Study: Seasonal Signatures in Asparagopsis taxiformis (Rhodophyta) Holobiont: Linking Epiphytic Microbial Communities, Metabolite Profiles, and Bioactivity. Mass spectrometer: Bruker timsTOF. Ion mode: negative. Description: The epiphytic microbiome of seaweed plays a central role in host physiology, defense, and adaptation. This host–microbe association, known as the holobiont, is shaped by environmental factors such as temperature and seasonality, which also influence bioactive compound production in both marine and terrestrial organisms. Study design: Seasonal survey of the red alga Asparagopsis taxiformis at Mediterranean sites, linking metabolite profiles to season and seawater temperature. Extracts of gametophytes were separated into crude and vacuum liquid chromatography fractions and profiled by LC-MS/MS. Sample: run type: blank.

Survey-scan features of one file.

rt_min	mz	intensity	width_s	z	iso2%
2.43	494.7972	1.1e3	7	-	-
2.45	361.8664	1.5e3	10	-	-
2.45	140.9783	1.5e3	32	-	-
2.47	364.8748	1.3e3	5	-	-
2.47	344.8782	1.2e3	8	-	-
2.50	388.8359	1.1e3	4	-	-
2.62	346.8472	1.2e3	17	-	-
2.66	270.9429	1.4e3	23	-	-
2.71	416.8420	1.2e3	8	-	-
2.71	144.9654	1.1e3	8	-	-
2.71	452.8121	1.1e3	9	-	-
2.83	341.8701	1.6e3	23	-	-
2.93	346.8475	1.3e3	5	-	-
2.97	414.8488	1.2e3	17	-	-
3.10	388.8352	1.2e3	7	-	-
3.14	341.8700	1.4e3	4	-	-
3.17	440.8597	1.3e3	13	-	-
3.27	270.9431	1.4e3	11	-	-
3.27	244.9059	1.4e3	30	-	-
3.39	311.8927	1.5e3	15	-	-
3.43	428.8295	1.1e3	10	-	-
3.51	416.8414	1.1e3	10	-	-
3.60	376.9068	1.3e3	9	-	-
3.63	388.8355	1.1e3	12	-	-
3.88	116.9506	1.3e3	16	-	-
3.89	428.8284	1.2e3	9	-	-
3.91	372.8619	1.2e3	11	-	-
3.93	304.9181	1.0e3	7	-	-
3.94	447.8336	1.4e3	14	-	-
3.96	370.8890	1.6e3	50	-	-
3.96	198.9539	1.2e3	14	-	-
4.00	117.9287	1.6e3	14	-	-
4.00	410.8818	1.1e3	8	-	-
4.05	246.9301	1.4e3	29	-	-
4.05	470.8378	1.4e3	10	-	-
4.08	347.8856	1.3e3	9	-	-
4.08	422.8361	1.1e3	6	-	-
4.13	367.8822	1.2e3	8	-	-
4.17	372.8619	1.4e3	16	-	-
4.18	410.8252	1.5e3	45	-	-
